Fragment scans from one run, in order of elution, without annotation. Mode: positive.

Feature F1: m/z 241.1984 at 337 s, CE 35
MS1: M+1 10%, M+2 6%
(55.054 3),(58.930 2),(59.031 4),(73.883 2),(75.026 71),(81.000 3),(93.037 100),(115.057 8),(129.074 3),(195.060 2),(213.167 8),(241.199 46)

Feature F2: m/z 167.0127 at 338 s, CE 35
(56.965 8),(79.054 4),(84.960 100),(93.070 2),(95.049 2),(102.970 17),(104.058 11),(107.085 3),(109.065 3),(120.981 3),(121.084 66),(125.986 4)

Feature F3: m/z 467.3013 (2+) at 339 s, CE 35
(133.086 100),(149.608 22),(149.616 33),(149.625 34),(149.634 23),(177.113 39),(178.282 12),(199.126 21),(221.139 32),(243.152 12),(450.276 40),(450.779 18),(458.788 20),(459.291 24)

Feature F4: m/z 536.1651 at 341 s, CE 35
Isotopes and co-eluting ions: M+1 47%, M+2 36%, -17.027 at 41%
(73.047 12),(91.057 6),(149.045 28),(167.055 19),(221.085 6),(239.096 8),(281.051 33),(283.031 8),(299.062 100),(344.977 19),(359.029 12),(415.037 23),(503.109 28),(519.140 11)

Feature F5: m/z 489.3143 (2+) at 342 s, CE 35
(133.086 100),(149.601 14),(149.609 21),(149.618 37),(149.627 30),(149.635 21),(177.112 42),(199.126 22),(221.139 24),(243.152 12),(265.166 13),(472.290 18),(480.804 27),(481.305 14)

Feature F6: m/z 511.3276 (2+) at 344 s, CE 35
(102.068 10),(131.070 14),(133.086 100),(177.113 28),(178.285 19),(199.125 17),(221.139 24),(229.651 12),(240.859 10),(408.951 10),(437.839 12),(494.302 16),(502.816 26),(503.317 14)

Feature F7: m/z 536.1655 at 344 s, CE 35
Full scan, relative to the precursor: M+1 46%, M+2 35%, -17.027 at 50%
(73.047 10),(91.057 7),(149.045 27),(167.055 12),(221.085 5),(225.043 5),(239.095 5),(281.052 33),(299.062 100),(344.977 18),(359.028 7),(415.037 15),(503.109 29),(519.140 8)

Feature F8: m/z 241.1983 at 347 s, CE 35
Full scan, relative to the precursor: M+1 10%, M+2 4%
(59.077 2),(62.973 3),(75.026 90),(77.041 3),(92.034 3),(93.036 100),(95.085 3),(115.057 8),(128.848 2),(147.154 3),(190.832 2),(213.167 8),(216.880 2),(241.199 51)

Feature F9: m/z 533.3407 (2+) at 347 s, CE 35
(133.086 61),(149.592 23),(149.600 33),(149.608 66),(149.617 100),(149.626 92),(149.635 66),(149.643 24),(177.113 31),(178.285 44),(401.948 24),(475.945 23),(524.832 37),(1026.521 24)

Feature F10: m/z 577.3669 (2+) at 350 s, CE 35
(133.086 38),(177.113 39),(178.284 100),(199.126 19),(221.085 14),(221.139 22),(239.095 15),(285.011 15),(355.071 53),(395.766 14),(445.919 14),(459.524 14),(568.855 13),(888.414 13)

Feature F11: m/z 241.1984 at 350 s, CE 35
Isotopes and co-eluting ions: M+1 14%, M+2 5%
(75.026 92),(91.009 3),(93.037 100),(95.086 3),(115.057 9),(116.053 4),(119.053 3),(123.117 3),(213.167 7),(223.188 3),(241.199 49)

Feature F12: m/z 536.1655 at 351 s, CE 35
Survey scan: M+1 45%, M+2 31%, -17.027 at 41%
(73.047 13),(91.057 6),(149.045 32),(167.055 18),(221.084 5),(239.095 7),(281.051 40),(283.031 9),(299.062 100),(344.977 21),(359.029 13),(415.037 16),(503.109 26),(519.140 7)

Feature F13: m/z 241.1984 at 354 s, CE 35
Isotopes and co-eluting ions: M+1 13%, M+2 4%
(75.026 74),(93.037 100),(95.086 4),(107.085 2),(115.057 9),(116.053 4),(141.068 3),(141.073 3),(180.895 3),(213.167 6),(241.199 44)

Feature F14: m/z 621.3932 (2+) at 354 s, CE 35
(133.086 61),(149.591 25),(149.600 36),(149.608 78),(149.616 100),(149.626 92),(149.634 65),(149.642 28),(149.658 25),(177.112 22),(178.284 35),(424.137 23),(451.542 22),(1013.599 22)

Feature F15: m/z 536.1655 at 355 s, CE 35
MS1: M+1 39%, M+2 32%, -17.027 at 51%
(73.047 10),(91.057 8),(149.045 26),(167.055 19),(223.064 5),(225.043 7),(281.052 37),(283.030 8),(299.062 100),(344.977 19),(359.029 8),(415.037 15),(503.109 33),(519.140 11)

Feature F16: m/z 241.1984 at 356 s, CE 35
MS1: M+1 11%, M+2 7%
(67.054 3),(75.026 59),(81.032 2),(81.070 3),(93.037 100),(115.057 8),(116.052 11),(119.052 3),(142.869 3),(213.167 6),(241.199 41)

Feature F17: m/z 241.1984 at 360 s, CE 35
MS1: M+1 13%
(59.031 2),(67.054 3),(75.026 62),(79.054 3),(93.036 100),(95.086 3),(115.057 8),(115.146 3),(116.052 9),(171.162 3),(213.066 2),(213.167 8),(241.198 46)

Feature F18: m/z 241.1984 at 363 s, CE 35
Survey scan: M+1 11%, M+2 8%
(54.986 2),(75.026 75),(77.041 2),(81.070 3),(93.037 100),(95.086 3),(98.859 2),(109.101 2),(115.057 7),(155.047 2),(213.167 8),(241.199 45)

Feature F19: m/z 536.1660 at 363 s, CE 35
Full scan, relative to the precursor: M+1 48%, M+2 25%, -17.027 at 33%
(73.047 13),(91.057 7),(149.045 24),(167.055 18),(225.044 8),(239.095 10),(281.051 34),(283.030 7),(299.062 100),(344.977 24),(359.029 9),(415.037 20),(503.109 22),(519.140 9)

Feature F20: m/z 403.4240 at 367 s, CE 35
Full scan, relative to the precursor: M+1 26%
(142.159 35),(143.163 20),(185.209 2),(202.217 100),(203.220 93)

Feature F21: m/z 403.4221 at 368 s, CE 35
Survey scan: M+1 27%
(142.159 34),(184.206 2),(202.217 100)

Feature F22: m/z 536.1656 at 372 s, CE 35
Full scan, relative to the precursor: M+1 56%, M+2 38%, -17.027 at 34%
(73.047 9),(91.057 7),(149.045 22),(167.055 20),(239.095 6),(281.051 34),(283.030 6),(299.062 100),(344.977 18),(359.029 10),(415.037 22),(503.108 24),(519.139 11),(536.165 6)

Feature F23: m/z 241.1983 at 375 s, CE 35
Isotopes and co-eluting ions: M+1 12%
(59.031 3),(75.026 72),(81.070 5),(93.037 100),(93.070 2),(95.085 4),(115.057 8),(116.053 4),(119.052 4),(123.091 3),(161.115 2),(213.167 7),(236.979 2),(241.199 40)

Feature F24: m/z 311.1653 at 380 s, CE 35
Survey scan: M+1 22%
(62.023 2),(97.122 2),(97.950 2),(130.138 2),(136.062 4),(166.043 3),(177.161 2),(305.949 2),(311.165 100)

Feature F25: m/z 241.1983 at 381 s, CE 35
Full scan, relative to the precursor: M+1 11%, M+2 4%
(67.054 3),(75.026 69),(81.070 3),(93.037 100),(95.085 3),(115.057 11),(116.052 9),(129.074 3),(199.998 2),(213.167 6),(235.196 2),(241.199 37)

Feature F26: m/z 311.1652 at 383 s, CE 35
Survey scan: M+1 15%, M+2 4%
(81.057 2),(88.012 2),(123.042 4),(136.062 2),(195.099 6),(209.267 2),(220.990 2),(293.155 4),(311.165 100)

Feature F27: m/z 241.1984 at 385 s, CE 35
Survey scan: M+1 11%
(67.054 4),(75.026 79),(81.070 2),(93.036 100),(109.149 2),(115.057 9),(116.052 5),(119.052 3),(213.167 6),(238.921 3),(241.199 46)

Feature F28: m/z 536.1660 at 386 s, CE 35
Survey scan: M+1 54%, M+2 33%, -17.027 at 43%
(73.047 12),(91.057 7),(149.045 28),(167.055 19),(221.085 7),(225.043 8),(239.095 5),(281.051 32),(299.062 100),(344.977 24),(359.029 9),(415.038 21),(503.109 21),(519.139 9)

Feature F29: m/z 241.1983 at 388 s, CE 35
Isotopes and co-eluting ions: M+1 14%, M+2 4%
(67.090 2),(75.026 79),(77.042 3),(93.037 100),(93.070 3),(95.086 3),(115.057 8),(116.053 2),(119.052 3),(191.821 2),(213.167 7),(241.199 48)

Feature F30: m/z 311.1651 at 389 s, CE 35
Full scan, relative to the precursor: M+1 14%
(74.907 2),(89.965 2),(114.956 2),(136.062 2),(137.065 2),(211.858 2),(253.122 2),(293.155 2),(311.166 100)

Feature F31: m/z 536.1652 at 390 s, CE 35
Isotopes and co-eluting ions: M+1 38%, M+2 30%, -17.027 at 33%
(73.047 11),(91.057 6),(149.045 29),(167.055 19),(225.043 7),(239.095 6),(281.051 43),(283.031 10),(299.062 100),(344.977 23),(359.030 8),(415.038 21),(503.109 36),(519.141 11)

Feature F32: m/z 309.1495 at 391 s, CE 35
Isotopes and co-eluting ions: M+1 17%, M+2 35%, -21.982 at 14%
(65.424 3),(122.451 3),(149.555 4),(149.579 3),(149.595 4),(149.603 8),(149.612 12),(149.620 17),(149.629 11),(149.638 7),(149.646 4),(149.661 3),(152.438 3),(309.150 100)

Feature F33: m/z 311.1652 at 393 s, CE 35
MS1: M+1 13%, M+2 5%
(123.080 2),(182.081 2),(184.783 1),(195.150 2),(269.207 2),(311.165 100)

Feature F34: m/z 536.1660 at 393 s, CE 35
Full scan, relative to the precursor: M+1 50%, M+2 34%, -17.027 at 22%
(73.047 7),(91.057 8),(149.045 27),(167.055 17),(221.084 7),(239.095 6),(281.051 34),(283.031 6),(299.062 100),(344.977 15),(359.029 9),(415.037 15),(503.109 23),(519.141 7)

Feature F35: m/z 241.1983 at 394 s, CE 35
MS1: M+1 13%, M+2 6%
(59.031 3),(75.026 80),(77.042 2),(81.070 3),(93.037 100),(107.139 2),(115.057 9),(116.053 5),(129.073 2),(137.133 2),(144.886 3),(213.167 7),(241.199 42)

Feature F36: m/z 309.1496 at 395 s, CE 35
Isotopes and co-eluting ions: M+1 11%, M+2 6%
(59.896 2),(89.883 3),(187.193 3),(309.150 100)

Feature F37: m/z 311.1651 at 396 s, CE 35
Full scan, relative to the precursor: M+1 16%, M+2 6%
(180.935 2),(184.833 2),(261.893 2),(293.155 3),(311.166 100)

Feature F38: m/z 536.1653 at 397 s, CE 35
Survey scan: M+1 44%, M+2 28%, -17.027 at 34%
(73.047 10),(91.057 7),(149.045 26),(167.055 17),(223.064 5),(225.043 5),(281.052 39),(283.031 5),(299.062 100),(344.977 21),(359.029 10),(415.038 22),(503.108 22),(519.140 8)

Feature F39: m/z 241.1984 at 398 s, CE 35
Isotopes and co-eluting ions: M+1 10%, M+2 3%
(67.054 2),(75.026 75),(78.994 2),(81.070 3),(93.037 100),(95.085 3),(105.054 2),(115.057 8),(119.052 4),(129.073 3),(188.058 2),(213.167 8),(241.199 41)

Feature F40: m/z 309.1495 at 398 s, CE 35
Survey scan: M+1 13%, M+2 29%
(79.895 2),(105.070 2),(124.120 3),(169.153 3),(309.150 100)

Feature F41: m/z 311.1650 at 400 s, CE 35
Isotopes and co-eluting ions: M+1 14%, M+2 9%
(82.963 2),(94.089 3),(123.042 7),(182.205 2),(185.832 2),(237.110 8),(271.151 3),(311.166 100)

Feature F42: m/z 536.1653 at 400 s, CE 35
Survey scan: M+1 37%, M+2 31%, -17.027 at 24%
(73.047 12),(91.057 6),(149.045 28),(167.055 19),(223.064 7),(225.043 7),(281.052 36),(283.031 7),(299.062 100),(344.977 17),(359.029 8),(415.038 19),(503.108 27),(519.140 9)

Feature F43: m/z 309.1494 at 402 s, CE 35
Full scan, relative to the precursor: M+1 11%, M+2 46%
(62.931 1),(65.959 2),(259.051 2),(292.176 2),(309.150 100)

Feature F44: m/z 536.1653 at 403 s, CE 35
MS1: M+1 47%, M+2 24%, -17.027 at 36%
(73.047 7),(91.057 7),(149.045 31),(167.055 14),(225.043 7),(239.095 8),(281.051 31),(283.030 7),(299.062 100),(344.977 22),(359.029 9),(415.037 15),(503.108 21),(519.139 9)

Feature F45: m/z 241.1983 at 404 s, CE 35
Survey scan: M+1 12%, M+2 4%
(61.010 3),(62.990 2),(75.026 69),(81.070 3),(93.037 100),(95.016 2),(95.049 3),(95.086 4),(115.057 7),(116.053 10),(121.064 2),(213.167 7),(217.971 2),(241.199 38)

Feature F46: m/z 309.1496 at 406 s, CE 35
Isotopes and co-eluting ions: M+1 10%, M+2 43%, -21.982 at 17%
(109.862 3),(168.805 2),(297.109 2),(309.150 100)

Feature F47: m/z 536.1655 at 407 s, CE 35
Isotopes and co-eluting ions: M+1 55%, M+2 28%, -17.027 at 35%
(73.047 11),(91.057 7),(149.045 27),(167.055 18),(221.085 9),(225.043 8),(281.051 30),(283.031 6),(299.062 100),(344.977 19),(359.029 10),(415.038 18),(503.109 25),(519.140 9)

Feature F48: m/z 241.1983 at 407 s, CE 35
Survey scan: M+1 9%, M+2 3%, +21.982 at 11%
(75.026 56),(77.042 2),(93.037 100),(95.086 3),(115.057 8),(116.053 11),(213.167 6),(223.115 2),(241.199 43)

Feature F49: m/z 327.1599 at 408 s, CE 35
(98.984 100),(125.021 7),(139.036 3),(153.052 2),(174.992 13),(181.084 4),(251.001 2),(303.921 2),(327.161 13)

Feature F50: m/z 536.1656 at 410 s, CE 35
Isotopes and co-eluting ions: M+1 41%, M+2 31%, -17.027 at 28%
(73.047 10),(91.057 7),(149.045 24),(167.055 14),(225.044 6),(281.051 38),(283.031 8),(299.062 100),(344.977 19),(359.030 9),(415.037 16),(503.109 27),(519.139 6),(536.167 6)

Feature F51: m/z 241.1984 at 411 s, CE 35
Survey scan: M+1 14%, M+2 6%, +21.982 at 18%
(75.026 85),(81.034 2),(81.070 2),(85.994 2),(93.037 100),(95.086 4),(115.057 7),(116.052 6),(119.052 3),(121.101 4),(162.997 2),(213.167 8),(238.273 3),(241.199 42)

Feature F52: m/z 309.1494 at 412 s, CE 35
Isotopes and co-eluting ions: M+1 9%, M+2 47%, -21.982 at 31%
(83.897 3),(92.896 3),(96.854 3),(106.952 3),(149.925 4),(180.909 4),(203.964 4),(275.779 3),(309.150 100)

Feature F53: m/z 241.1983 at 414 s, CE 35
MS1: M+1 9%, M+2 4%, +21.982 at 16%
(55.054 2),(75.026 78),(77.042 3),(81.033 3),(81.070 2),(93.036 100),(95.086 3),(107.085 2),(115.057 11),(116.052 6),(138.993 2),(213.167 7),(223.188 2),(241.199 45)

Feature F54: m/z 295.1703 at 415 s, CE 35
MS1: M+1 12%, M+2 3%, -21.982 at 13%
(61.009 3),(76.036 4),(79.005 3),(132.124 3),(133.152 3),(146.113 4),(163.074 4),(235.131 4),(295.171 100)

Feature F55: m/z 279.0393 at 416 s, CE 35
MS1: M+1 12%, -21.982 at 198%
(149.023 100),(219.057 53),(258.043 47),(279.039 90)

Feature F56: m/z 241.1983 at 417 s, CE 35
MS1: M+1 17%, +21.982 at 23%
(59.031 2),(62.990 2),(75.026 76),(77.042 3),(79.054 2),(81.070 2),(93.037 100),(115.057 8),(116.053 4),(119.052 2),(213.167 7),(241.199 40)

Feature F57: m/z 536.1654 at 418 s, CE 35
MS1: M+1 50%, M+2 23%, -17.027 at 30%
(73.047 9),(91.057 7),(149.045 25),(167.055 15),(225.043 6),(239.096 7),(281.051 36),(283.031 7),(299.062 100),(344.977 16),(359.029 8),(415.037 20),(503.109 20),(519.140 9)

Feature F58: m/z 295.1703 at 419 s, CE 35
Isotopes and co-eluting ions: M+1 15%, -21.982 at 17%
(60.072 3),(74.018 3),(75.026 3),(93.036 3),(199.200 4),(220.943 3),(247.107 3),(277.163 3),(295.170 100)

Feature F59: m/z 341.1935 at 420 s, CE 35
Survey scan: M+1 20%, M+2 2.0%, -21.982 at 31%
(62.974 1),(64.047 1),(116.950 1),(137.057 1),(169.830 1),(215.173 1),(255.120 1),(264.185 1),(312.256 1),(313.883 1),(341.194 100)

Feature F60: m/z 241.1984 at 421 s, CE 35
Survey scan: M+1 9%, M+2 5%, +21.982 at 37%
(62.990 3),(69.070 3),(75.026 77),(93.037 100),(95.085 3),(115.057 7),(116.053 5),(119.052 4),(120.044 8),(134.060 3),(148.076 7),(213.167 6),(223.189 3),(241.199 41)

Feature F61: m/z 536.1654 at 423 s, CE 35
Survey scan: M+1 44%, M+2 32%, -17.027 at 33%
(73.047 10),(91.057 8),(149.045 27),(167.055 18),(225.043 7),(239.095 6),(281.051 35),(283.031 6),(299.062 100),(344.977 18),(359.029 7),(415.037 16),(503.109 18),(519.140 7)

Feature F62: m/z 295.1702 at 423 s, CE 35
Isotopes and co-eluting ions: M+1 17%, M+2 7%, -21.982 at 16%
(62.946 2),(65.934 2),(93.036 2),(97.065 3),(122.156 2),(295.171 100)

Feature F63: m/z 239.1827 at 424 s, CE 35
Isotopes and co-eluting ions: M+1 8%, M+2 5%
(67.054 3),(75.026 54),(81.070 3),(93.037 100),(95.016 3),(95.034 2),(115.057 6),(116.053 14),(213.167 5)

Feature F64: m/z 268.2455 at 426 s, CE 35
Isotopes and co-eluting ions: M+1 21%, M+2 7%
(59.031 13),(61.010 5),(73.047 13),(75.026 18),(77.042 15),(91.057 16),(93.037 21),(97.116 3),(105.073 7),(136.062 100),(169.899 4),(227.220 5),(245.230 21),(268.247 5)

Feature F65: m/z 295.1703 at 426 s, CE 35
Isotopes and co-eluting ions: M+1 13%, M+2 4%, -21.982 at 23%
(61.120 2),(70.546 2),(79.662 2),(85.552 2),(117.671 2),(178.278 3),(178.287 7),(266.913 2),(295.170 100)

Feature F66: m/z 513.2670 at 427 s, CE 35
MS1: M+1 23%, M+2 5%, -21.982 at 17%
(441.210 4),(513.268 100)

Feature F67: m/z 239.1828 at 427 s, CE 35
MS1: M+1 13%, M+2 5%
(55.054 4),(67.054 3),(75.026 76),(81.070 5),(91.057 3),(93.037 100),(115.057 17),(116.053 4),(121.101 4),(123.080 4),(129.073 7),(133.068 4),(143.089 4),(239.183 17)

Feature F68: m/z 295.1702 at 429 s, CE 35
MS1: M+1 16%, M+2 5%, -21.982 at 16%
(76.923 2),(93.036 2),(161.964 2),(295.171 100)

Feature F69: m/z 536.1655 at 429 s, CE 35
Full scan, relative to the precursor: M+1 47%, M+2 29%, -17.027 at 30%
(73.047 9),(91.057 7),(149.045 30),(167.055 18),(239.095 7),(281.051 28),(283.031 7),(299.062 100),(344.977 18),(359.029 8),(415.037 18),(503.109 24),(519.139 7),(536.167 7)

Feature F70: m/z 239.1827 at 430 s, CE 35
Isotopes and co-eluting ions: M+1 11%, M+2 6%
(55.054 3),(75.026 56),(81.070 6),(93.036 100),(115.057 16),(116.052 16),(123.080 5),(129.073 5),(133.068 5),(143.089 4),(157.104 3),(169.104 3),(221.173 3),(239.183 18)

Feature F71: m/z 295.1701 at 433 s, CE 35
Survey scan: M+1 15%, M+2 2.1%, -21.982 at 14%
(75.026 2),(77.047 1),(115.004 1),(245.778 1),(277.161 2),(295.170 100)

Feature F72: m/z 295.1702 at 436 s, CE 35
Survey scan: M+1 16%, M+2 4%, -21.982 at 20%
(75.026 1),(91.945 1),(93.070 1),(100.930 1),(101.119 1),(119.044 1),(138.001 1),(188.792 1),(277.160 1),(295.171 100)

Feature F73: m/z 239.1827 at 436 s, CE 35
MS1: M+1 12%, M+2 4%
(55.054 5),(59.031 4),(67.054 3),(75.026 80),(81.070 4),(93.037 100),(95.086 3),(115.057 20),(116.053 6),(129.073 5),(133.068 5),(143.089 3),(157.105 3),(239.183 18)

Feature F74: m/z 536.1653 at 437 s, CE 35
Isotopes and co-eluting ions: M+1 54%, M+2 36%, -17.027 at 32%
(73.047 12),(149.045 32),(167.055 12),(221.084 5),(225.043 5),(239.095 9),(281.051 35),(283.030 7),(299.062 100),(344.977 19),(359.029 12),(415.037 21),(503.109 27),(519.138 10)

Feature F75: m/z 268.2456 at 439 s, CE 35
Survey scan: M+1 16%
(59.031 23),(61.010 12),(73.047 16),(75.026 25),(77.042 21),(79.021 4),(91.057 22),(93.037 28),(105.073 5),(126.014 4),(136.062 100),(202.221 4),(245.230 14),(261.993 4)

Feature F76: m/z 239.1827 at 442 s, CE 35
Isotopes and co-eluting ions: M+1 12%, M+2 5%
(55.054 6),(59.031 3),(75.026 86),(81.070 4),(93.037 100),(95.085 3),(115.057 19),(116.052 6),(129.073 6),(133.068 5),(143.089 3),(157.104 3),(169.104 3),(239.183 18)

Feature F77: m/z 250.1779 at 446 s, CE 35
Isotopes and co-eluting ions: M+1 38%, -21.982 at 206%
(98.984 3),(110.905 1),(227.039 2),(250.178 100)

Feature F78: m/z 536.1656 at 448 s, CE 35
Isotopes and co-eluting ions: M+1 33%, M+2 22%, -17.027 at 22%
(73.047 10),(91.057 6),(149.045 26),(167.055 16),(221.084 6),(281.051 34),(283.031 8),(299.062 100),(344.977 23),(359.029 8),(415.038 22),(503.109 25),(519.140 8),(536.168 6)

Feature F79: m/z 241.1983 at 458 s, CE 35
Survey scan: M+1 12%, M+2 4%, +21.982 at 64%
(55.054 3),(62.990 3),(75.026 84),(77.042 3),(81.070 2),(93.036 100),(115.057 8),(116.053 7),(119.052 3),(213.167 4),(241.199 40)

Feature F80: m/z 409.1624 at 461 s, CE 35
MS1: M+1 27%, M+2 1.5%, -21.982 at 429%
(178.282 1),(409.163 100)

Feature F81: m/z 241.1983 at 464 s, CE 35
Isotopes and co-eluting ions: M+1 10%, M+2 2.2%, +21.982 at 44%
(75.026 65),(93.036 100),(115.057 8),(116.052 12),(213.167 7),(241.199 40)

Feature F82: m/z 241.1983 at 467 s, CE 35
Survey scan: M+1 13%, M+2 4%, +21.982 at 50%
(62.990 2),(75.026 54),(81.070 2),(93.036 100),(95.085 2),(115.057 7),(116.052 16),(119.052 3),(213.167 5),(241.199 37)

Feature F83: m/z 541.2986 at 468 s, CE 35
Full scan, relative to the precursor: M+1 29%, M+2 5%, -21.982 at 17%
(178.278 1),(178.290 1),(455.227 1),(469.241 2),(541.299 100)

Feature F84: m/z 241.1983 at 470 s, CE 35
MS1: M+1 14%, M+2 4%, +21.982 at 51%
(55.054 2),(59.031 2),(75.026 80),(93.037 100),(95.086 2),(115.057 9),(116.053 6),(119.052 2),(213.167 7),(241.199 46)

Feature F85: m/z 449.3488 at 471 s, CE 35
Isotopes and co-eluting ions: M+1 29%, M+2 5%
(74.096 100),(376.260 6),(449.349 14)

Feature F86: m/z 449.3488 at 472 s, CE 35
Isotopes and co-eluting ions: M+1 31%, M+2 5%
(74.096 100),(75.100 19),(377.263 6)

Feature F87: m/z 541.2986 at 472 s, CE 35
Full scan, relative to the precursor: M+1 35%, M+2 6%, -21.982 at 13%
(178.283 3),(309.167 1),(455.225 2),(541.299 100)

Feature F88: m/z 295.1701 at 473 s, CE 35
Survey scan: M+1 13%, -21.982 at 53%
(62.977 2),(75.026 4),(90.976 3),(109.101 2),(123.081 3),(149.133 2),(175.982 2),(182.907 2),(204.256 2),(235.994 2),(277.216 2),(295.170 100)

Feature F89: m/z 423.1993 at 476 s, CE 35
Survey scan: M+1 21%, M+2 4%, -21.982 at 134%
(423.133 1),(423.200 100),(423.268 1)

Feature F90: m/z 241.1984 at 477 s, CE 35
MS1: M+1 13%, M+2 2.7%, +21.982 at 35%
(75.026 67),(77.042 2),(93.037 100),(115.057 10),(116.053 14),(119.052 3),(213.167 6),(241.199 37)

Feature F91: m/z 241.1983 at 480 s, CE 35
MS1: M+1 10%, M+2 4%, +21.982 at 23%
(75.026 57),(93.037 100),(115.057 7),(116.053 19),(119.052 2),(213.167 5),(241.199 34)

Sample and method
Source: Homo sapiens
MS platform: Thermo Orbitrap Fusion Lumos Tribrid
Sample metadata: method: reversed-phase positive mode; clinical group: leukemia; material: pre-infusion CD19 CAR-T cells; outcome: Long term responders; sample source: CAR-T cells
Dataset: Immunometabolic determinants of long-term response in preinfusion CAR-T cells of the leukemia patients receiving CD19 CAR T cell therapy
